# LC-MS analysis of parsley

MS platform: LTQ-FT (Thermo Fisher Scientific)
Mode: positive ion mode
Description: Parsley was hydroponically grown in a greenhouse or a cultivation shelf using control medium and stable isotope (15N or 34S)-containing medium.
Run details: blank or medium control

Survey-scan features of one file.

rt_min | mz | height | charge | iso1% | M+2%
103.74 | 327.607 | 8.4e3 | - | - | -
103.77 | 818.621 | 1.3e4 | - | - | -
103.77 | 805.608 | 1.1e4 | - | - | -
103.77 | 480.919 | 8.3e3 | - | - | -
103.77 | 566.354 | 7.1e3 | - | - | -
103.80 | 752.562 | 9.1e3 | - | - | -
103.80 | 595.345 | 7.6e3 | - | - | -
103.80 | 666.565 | 4.9e3 | - | - | -
103.84 | 468.281 | 8.9e3 | - | - | -
103.84 | 267.268 | 7.6e3 | - | - | -
103.84 | 634.381 | 6.6e3 | - | - | -
103.87 | 552.902 | 1.7e4 | - | - | -
103.87 | 1129.408 | 1.6e4 | - | - | -
103.87 | 632.437 | 1.3e4 | - | - | -
103.87 | 378.298 | 1.1e4 | - | - | -
103.87 | 527.429 | 9.9e3 | - | - | -
103.87 | 696.502 | 9.4e3 | - | - | -
103.87 | 484.400 | 8.2e3 | - | - | -
103.87 | 734.510 | 7.2e3 | - | - | -
103.91 | 694.634 | 1.3e4 | - | - | -
103.94 | 640.571 | 1.0e4 | - | - | -
103.94 | 628.499 | 8.3e3 | - | - | -
103.94 | 487.360 | 6.6e3 | - | - | -
103.94 | 492.281 | 5.8e3 | - | - | -
103.98 | 545.404 | 1.3e4 | - | - | -
103.98 | 760.579 | 1.0e4 | - | - | -
103.98 | 527.072 | 9.6e3 | - | - | -
103.98 | 669.604 | 9.1e3 | - | - | -
103.98 | 350.267 | 7.0e3 | - | - | -
103.98 | 163.805 | 6.0e3 | - | - | -
103.98 | 680.386 | 4.9e3 | - | - | -
104.01 | 425.294 | 1.6e4 | - | - | -
104.01 | 282.279 | 1.3e4 | - | - | -
104.01 | 1095.610 | 1.1e4 | - | - | -
104.01 | 606.350 | 5.2e3 | - | - | -
104.05 | 368.600 | 1.4e4 | - | - | -
104.05 | 496.421 | 1.4e4 | - | - | -
104.05 | 818.527 | 1.1e4 | - | - | -
104.05 | 450.269 | 9.1e3 | - | - | -
104.05 | 520.842 | 8.4e3 | - | - | -
104.05 | 680.447 | 6.5e3 | - | - | -
104.08 | 804.511 | 1.4e4 | 1 | 53 | -
104.08 | 967.802 | 1.1e4 | - | - | -
104.08 | 406.244 | 8.2e3 | - | - | -
104.08 | 498.291 | 7.6e3 | - | - | -
104.08 | 655.551 | 7.0e3 | - | - | -
104.12 | 716.552 | 1.5e4 | - | - | -
104.12 | 972.757 | 1.1e4 | - | - | -
104.12 | 249.206 | 9.5e3 | - | - | -
104.15 | 721.507 | 1.6e4 | - | - | -
104.15 | 950.775 | 1.4e4 | - | - | -
104.15 | 776.234 | 1.1e4 | - | - | -
104.15 | 811.428 | 1.1e4 | - | - | -
104.15 | 821.538 | 1.0e4 | - | - | -
104.15 | 427.245 | 8.5e3 | - | - | -
104.15 | 805.607 | 5.0e3 | - | - | -
104.15 | 730.569 | 4.1e3 | - | - | -
104.18 | 253.086 | 1.6e4 | - | - | -
104.18 | 1118.868 | 1.4e4 | - | - | -
104.18 | 672.526 | 1.3e4 | - | - | -
104.18 | 1010.454 | 1.2e4 | - | - | -
104.18 | 480.426 | 7.9e3 | - | - | -
104.22 | 520.088 | 1.4e4 | - | - | -
104.22 | 794.568 | 1.3e4 | - | - | -
104.22 | 448.260 | 1.1e4 | - | - | -
104.22 | 793.568 | 9.1e3 | - | - | -
104.22 | 1026.323 | 7.6e3 | - | - | -
104.22 | 620.365 | 7.5e3 | - | - | -
104.25 | 931.761 | 1.6e4 | - | - | -
104.25 | 466.411 | 1.5e4 | - | - | -
104.25 | 452.395 | 1.4e4 | - | - | -
104.25 | 371.101 | 1.1e4 | - | - | -
104.25 | 867.264 | 9.1e3 | - | - | -
104.25 | 677.481 | 9.0e3 | - | - | -
104.25 | 752.559 | 8.4e3 | - | - | -
104.25 | 310.310 | 7.4e3 | - | - | -
104.29 | 460.726 | 1.7e4 | - | - | -
104.29 | 804.605 | 1.2e4 | - | - | -
104.29 | 445.120 | 9.1e3 | - | - | -
104.29 | 468.280 | 9.0e3 | - | - | -
104.29 | 422.300 | 7.7e3 | - | - | -
104.29 | 628.482 | 6.1e3 | - | - | -
104.29 | 327.617 | 6.0e3 | - | - | -
104.32 | 408.368 | 1.2e4 | - | - | -
104.32 | 327.603 | 8.3e3 | - | - | -
104.32 | 608.364 | 6.8e3 | - | - | -
104.32 | 781.637 | 6.6e3 | - | - | -
104.35 | 878.284 | 7.7e3 | - | - | -
104.35 | 568.534 | 7.5e3 | - | - | -
104.35 | 538.323 | 6.1e3 | - | - | -
104.38 | 368.573 | 1.6e4 | - | - | -
104.38 | 422.384 | 1.2e4 | - | - | -
104.38 | 517.470 | 1.1e4 | - | - | -
104.38 | 557.293 | 5.8e3 | - | - | -
104.38 | 667.638 | 4.1e3 | - | - | -
104.41 | 436.400 | 1.1e4 | - | - | -
104.41 | 558.582 | 1.0e4 | - | - | -
104.41 | 998.239 | 7.7e3 | - | - | -
104.45 | 628.500 | 1.5e4 | - | - | -
104.45 | 338.342 | 6.9e3 | - | - | -
104.45 | 618.421 | 6.9e3 | - | - | -
104.45 | 327.609 | 6.8e3 | - | - | -
104.45 | 520.312 | 6.3e3 | - | - | -
104.45 | 1021.219 | 6.0e3 | - | - | -
104.45 | 809.465 | 5.7e3 | - | - | -
104.45 | 540.462 | 5.7e3 | - | - | -
104.48 | 519.963 | 1.1e4 | - | - | -
104.48 | 848.628 | 1.0e4 | - | - | -
104.48 | 502.634 | 9.9e3 | - | - | -
104.48 | 508.312 | 9.6e3 | - | - | -
104.48 | 481.456 | 8.8e3 | - | - | -
104.48 | 501.013 | 8.1e3 | - | - | -
104.48 | 878.818 | 8.1e3 | - | - | -
104.48 | 594.348 | 7.0e3 | - | - | -
104.52 | 368.591 | 1.5e4 | - | - | -
104.52 | 924.270 | 7.7e3 | - | - | -
104.55 | 483.073 | 1.7e4 | - | - | -
104.55 | 253.086 | 1.6e4 | - | - | -
104.55 | 589.429 | 1.3e4 | - | - | -
104.55 | 611.604 | 1.2e4 | - | - | -
104.55 | 527.073 | 1.1e4 | - | - | -
104.55 | 584.490 | 4.4e3 | - | - | -
104.59 | 561.634 | 1.7e4 | - | - | -
104.59 | 562.512 | 1.5e4 | - | - | -
104.59 | 681.485 | 1.4e4 | - | - | -
104.59 | 745.540 | 1.3e4 | - | - | -
104.59 | 685.438 | 9.3e3 | - | - | -
104.59 | 609.533 | 9.3e3 | - | - | -
104.62 | 963.534 | 1.6e4 | - | - | -
104.62 | 749.424 | 1.3e4 | - | - | -
104.62 | 580.333 | 1.0e4 | - | - | -
104.66 | 1027.322 | 1.5e4 | - | - | -
104.66 | 563.393 | 8.7e3 | - | - | -
104.66 | 906.314 | 6.4e3 | - | - | -
104.66 | 850.214 | 5.1e3 | - | - | -
104.69 | 545.403 | 1.6e4 | - | - | -
104.69 | 253.086 | 1.5e4 | - | - | -
104.69 | 459.266 | 1.1e4 | - | - | -
104.69 | 490.308 | 1.0e4 | - | - | -
104.69 | 585.470 | 9.6e3 | - | - | -
104.69 | 527.428 | 8.1e3 | - | - | -
104.69 | 569.552 | 7.5e3 | - | - | -
104.69 | 951.841 | 7.3e3 | - | - | -
104.69 | 760.580 | 6.8e3 | - | - | -
104.73 | 564.882 | 1.3e4 | - | - | -
104.73 | 554.461 | 6.7e3 | - | - | -
104.73 | 448.254 | 5.4e3 | - | - | -
104.73 | 680.421 | 5.2e3 | - | - | -
104.76 | 371.101 | 1.2e4 | - | - | -
104.76 | 809.466 | 1.2e4 | - | - | -
104.76 | 1003.286 | 1.0e4 | 2 | 121 | -
104.76 | 1007.730 | 9.9e3 | - | - | -
104.76 | 658.525 | 7.2e3 | - | - | -
104.79 | 354.337 | 1.4e4 | - | - | -
104.79 | 641.573 | 1.0e4 | - | - | -
104.79 | 964.788 | 7.3e3 | - | - | -
104.79 | 540.302 | 7.0e3 | - | - | -
104.79 | 480.279 | 6.9e3 | - | - | -
104.79 | 622.344 | 5.9e3 | - | - | -
104.82 | 368.579 | 1.6e4 | - | - | -
104.82 | 614.391 | 1.1e4 | - | - | -
104.82 | 621.434 | 1.0e4 | - | - | -
104.82 | 848.633 | 9.7e3 | - | - | -
104.82 | 554.464 | 9.5e3 | - | - | -
104.82 | 688.574 | 9.4e3 | - | - | -
104.82 | 546.598 | 9.2e3 | - | - | -
104.82 | 510.291 | 8.8e3 | - | - | -
104.86 | 496.421 | 1.4e4 | - | - | -
104.86 | 568.549 | 1.4e4 | - | - | -
104.86 | 1026.322 | 1.2e4 | - | - | -
104.86 | 510.437 | 1.0e4 | - | - | -
104.86 | 220.246 | 7.7e3 | - | - | -
104.86 | 646.454 | 6.2e3 | - | - | -
104.89 | 840.143 | 1.7e4 | - | - | -
104.89 | 921.443 | 1.7e4 | - | - | -
104.89 | 394.910 | 1.5e4 | - | - | -
104.89 | 368.588 | 1.5e4 | - | - | -
104.89 | 425.295 | 1.5e4 | - | - | -
104.89 | 612.575 | 1.3e4 | - | - | -
104.89 | 425.288 | 1.3e4 | - | - | -
104.89 | 1121.508 | 1.1e4 | - | - | -
104.89 | 449.380 | 1.0e4 | - | - | -
104.89 | 558.582 | 1.0e4 | - | - | -
104.89 | 484.400 | 9.5e3 | - | - | -
104.89 | 985.751 | 8.4e3 | - | - | -
104.89 | 499.251 | 6.0e3 | - | - | -
104.92 | 516.726 | 1.2e4 | - | - | -
104.92 | 643.512 | 9.7e3 | - | - | -
104.92 | 564.277 | 9.4e3 | - | - | -
104.92 | 520.312 | 9.3e3 | - | - | -
104.92 | 327.613 | 6.0e3 | - | - | -
104.96 | 1351.456 | 1.2e4 | - | - | -
104.96 | 958.399 | 9.2e3 | - | - | -
104.96 | 552.825 | 8.9e3 | - | - | -
104.96 | 480.920 | 7.7e3 | - | - | -
104.96 | 691.037 | 6.9e3 | - | - | -
104.99 | 559.886 | 1.4e4 | - | - | -
104.99 | 750.988 | 1.2e4 | - | - | -
104.99 | 527.073 | 1.1e4 | - | - | -
104.99 | 520.967 | 1.1e4 | - | - | -
104.99 | 752.559 | 9.4e3 | - | - | -
105.10 | 445.120 | 1.7e4 | - | - | -
105.13 | 502.611 | 1.7e4 | - | - | -
105.16 | 230.988 | 1.3e4 | - | - | -
105.20 | 460.717 | 6.5e3 | - | - | -
105.20 | 552.879 | 5.1e3 | - | - | -
105.23 | 502.615 | 6.9e3 | - | - | -
105.23 | 189.961 | 6.4e3 | - | - | -
105.23 | 189.962 | 5.2e3 | - | - | -
